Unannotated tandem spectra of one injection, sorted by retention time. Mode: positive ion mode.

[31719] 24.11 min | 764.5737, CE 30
mz,intensity
81.412,4
82.870,3
102.128,100
128.545,3
220.655,3
638.644,4

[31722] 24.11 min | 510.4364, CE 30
mz,intensity
57.056,78
97.124,83
123.059,83
143.027,100
282.045,84
442.440,88

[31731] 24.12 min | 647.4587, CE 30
mz,intensity
341.736,19
366.121,19
421.463,20
441.297,24
647.460,100

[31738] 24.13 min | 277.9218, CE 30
mz,intensity
56.417,36
62.184,35
87.926,39
107.967,100
146.153,42
183.412,32

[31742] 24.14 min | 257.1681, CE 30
mz,intensity
66.439,9
257.168,100

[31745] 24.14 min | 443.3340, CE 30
mz,intensity
52.545,19
57.168,24
85.592,22
102.836,22
104.273,24
261.171,20
430.355,22
443.335,100

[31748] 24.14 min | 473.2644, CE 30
mz,intensity
59.060,100
96.215,21
119.821,17
120.050,18
145.738,18
156.668,19
204.670,18
321.438,19

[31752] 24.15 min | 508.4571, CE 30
mz,intensity
57.948,37
60.001,34
88.112,100
275.990,33
303.095,39

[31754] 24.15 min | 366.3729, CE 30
mz,intensity
54.527,64
61.315,56
61.880,55
77.505,57
88.112,73
118.379,54
174.526,56
192.939,60
366.375,100

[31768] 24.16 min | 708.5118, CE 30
mz,intensity
202.820,22
229.982,27
255.163,29
495.269,47
551.329,100
607.390,52

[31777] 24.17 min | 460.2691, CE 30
mz,intensity
88.112,20
119.085,73
159.065,100
383.313,62

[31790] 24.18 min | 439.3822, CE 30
mz,intensity
60.949,100
78.570,78
79.302,86
266.715,80

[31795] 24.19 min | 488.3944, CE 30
mz,intensity
89.984,100
121.884,87
128.058,86
135.913,98

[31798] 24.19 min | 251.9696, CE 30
mz,intensity
68.734,23
70.299,20
93.767,17
94.115,16
102.127,100
116.471,18
215.085,19

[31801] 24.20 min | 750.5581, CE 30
mz,intensity
88.112,100
282.050,2
328.917,3
571.312,3

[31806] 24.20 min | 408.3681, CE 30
mz,intensity
58.566,59
88.667,61
195.121,100
247.023,54

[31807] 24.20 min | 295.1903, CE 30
mz,intensity
51.038,100
61.894,94
102.089,84
211.151,90
270.109,79
275.885,76

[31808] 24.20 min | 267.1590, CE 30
mz,intensity
51.069,70
59.057,77
245.742,100
248.018,77

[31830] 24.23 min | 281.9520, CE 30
mz,intensity
85.975,34
104.992,100
155.130,31

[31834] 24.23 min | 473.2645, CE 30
mz,intensity
59.060,100
104.815,22
187.264,22
324.294,18

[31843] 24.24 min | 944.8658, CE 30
mz,intensity
116.899,95
206.169,100
226.151,77
406.256,83
691.677,83

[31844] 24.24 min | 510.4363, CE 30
mz,intensity
114.024,100
119.925,90
207.078,92
490.558,95

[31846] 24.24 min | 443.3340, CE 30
mz,intensity
89.071,15
112.027,16
129.001,14
219.221,15
350.848,16
436.050,16
443.336,100

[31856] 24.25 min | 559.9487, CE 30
mz,intensity
115.437,46
194.493,44
415.745,51
460.593,49
543.909,100

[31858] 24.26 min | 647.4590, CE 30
mz,intensity
88.131,13
104.035,11
104.318,12
117.689,13
558.329,15
647.457,100

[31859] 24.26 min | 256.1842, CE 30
mz,intensity
86.121,33
116.907,35
194.010,73
256.184,100

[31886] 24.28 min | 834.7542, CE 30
mz,intensity
102.285,81
107.498,88
549.483,100

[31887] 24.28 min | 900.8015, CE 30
mz,intensity
211.704,100
278.892,84

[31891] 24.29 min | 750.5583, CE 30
mz,intensity
88.112,100
91.074,3
241.855,3
362.652,2
379.147,2
562.421,2
578.773,2
687.360,2

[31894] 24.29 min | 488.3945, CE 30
mz,intensity
69.720,94
71.217,94
87.454,90
110.879,78
157.558,97
207.622,100
258.136,80

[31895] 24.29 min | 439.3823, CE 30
mz,intensity
58.499,86
59.943,81
88.699,85
126.623,94
133.086,100
166.373,85
174.952,89

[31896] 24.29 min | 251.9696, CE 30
mz,intensity
67.429,19
72.619,17
82.613,18
88.291,20
102.127,100
144.121,18
196.080,21

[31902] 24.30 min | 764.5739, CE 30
mz,intensity
102.128,100
225.979,3
265.023,3
681.945,3
728.221,3

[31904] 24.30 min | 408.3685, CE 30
mz,intensity
70.936,98
133.085,100
161.847,91
301.767,88

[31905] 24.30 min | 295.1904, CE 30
mz,intensity
98.091,93
126.134,100
285.774,99

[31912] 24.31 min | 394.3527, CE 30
mz,intensity
68.786,55
121.465,54
195.122,100

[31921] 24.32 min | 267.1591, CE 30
mz,intensity
62.925,88
200.190,96
234.219,92
256.088,100

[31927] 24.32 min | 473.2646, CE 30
mz,intensity
59.060,100
63.529,23
65.653,22
100.950,22
104.341,26
120.486,32
123.786,22
197.754,23

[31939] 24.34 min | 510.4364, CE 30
mz,intensity
155.539,90
164.042,92
195.123,100
247.939,94

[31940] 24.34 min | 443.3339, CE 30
mz,intensity
85.741,12
98.221,15
100.037,15
146.710,12
266.369,12
443.334,100

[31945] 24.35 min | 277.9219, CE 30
mz,intensity
57.206,27
60.001,30
61.362,26
65.599,24
107.967,100
146.154,41

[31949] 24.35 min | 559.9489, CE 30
mz,intensity
64.335,47
74.193,40
76.553,39
96.842,45
140.207,42
432.054,41
525.891,73
543.907,100

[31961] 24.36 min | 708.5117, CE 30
mz,intensity
313.305,33
479.681,26
495.263,86
551.328,100
607.384,58
663.451,31

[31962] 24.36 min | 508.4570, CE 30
mz,intensity
57.581,26
79.475,26
88.112,100
95.802,22
118.123,32

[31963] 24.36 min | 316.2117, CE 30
mz,intensity
50.397,80
52.508,87
55.164,86
57.631,100
61.774,84
197.607,90
265.064,83
309.051,87
316.208,96

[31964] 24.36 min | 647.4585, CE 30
mz,intensity
185.839,15
206.834,17
409.253,19
441.288,19
627.307,16
647.460,100

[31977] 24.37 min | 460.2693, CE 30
mz,intensity
72.054,17
93.903,14
119.085,45
126.836,16
159.064,100
246.858,19
383.316,66
426.716,14

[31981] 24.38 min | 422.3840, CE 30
mz,intensity
52.412,95
54.549,86
59.060,96
71.520,91
105.803,94
119.985,98
383.777,100

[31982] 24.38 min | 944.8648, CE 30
mz,intensity
110.002,100
119.366,88
125.425,91
170.412,74
253.412,92
287.548,91
467.772,91

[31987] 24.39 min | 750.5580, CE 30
mz,intensity
84.357,2
88.112,100
141.528,3
470.259,3
486.471,3

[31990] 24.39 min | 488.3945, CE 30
mz,intensity
60.951,81
88.112,100
144.928,82
278.322,87
319.261,93

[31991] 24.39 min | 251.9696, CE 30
mz,intensity
102.128,100
164.864,18
197.574,18

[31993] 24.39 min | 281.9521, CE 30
mz,intensity
58.997,64
84.119,65
104.992,100
176.224,85
185.224,65

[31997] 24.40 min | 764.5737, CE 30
mz,intensity
102.127,100
105.898,3
151.940,3
488.152,3
518.101,3
572.250,3
696.274,3

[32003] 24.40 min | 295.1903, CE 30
mz,intensity
63.554,100
71.487,94
107.134,77
166.598,73

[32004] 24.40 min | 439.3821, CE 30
mz,intensity
72.719,68
89.060,100
109.851,69
137.601,63
167.704,84
204.733,64

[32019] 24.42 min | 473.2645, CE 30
mz,intensity
59.060,100
182.866,25
273.278,25
363.163,22

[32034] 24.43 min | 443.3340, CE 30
mz,intensity
50.888,17
95.076,17
101.796,20
357.471,18
390.971,17
443.336,100

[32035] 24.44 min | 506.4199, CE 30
mz,intensity
53.893,37
88.112,100
101.013,45
277.951,54
283.711,40
353.682,43
443.901,46

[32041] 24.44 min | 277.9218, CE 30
mz,intensity
80.293,29
107.967,100
146.154,42
254.601,29

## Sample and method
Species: Caenorhabditis elegans
MS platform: Thermo Orbitrap ID-X Tribrid
Study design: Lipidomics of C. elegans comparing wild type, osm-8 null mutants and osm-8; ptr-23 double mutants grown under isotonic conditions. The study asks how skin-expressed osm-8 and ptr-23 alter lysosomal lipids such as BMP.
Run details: time: day 1 adult; method: positive mode lipidomics, C18; material: whole worms (day 1 adults); genotype: wild type; medium: NGM plates with OP50, 51 mM NaCl
Dataset: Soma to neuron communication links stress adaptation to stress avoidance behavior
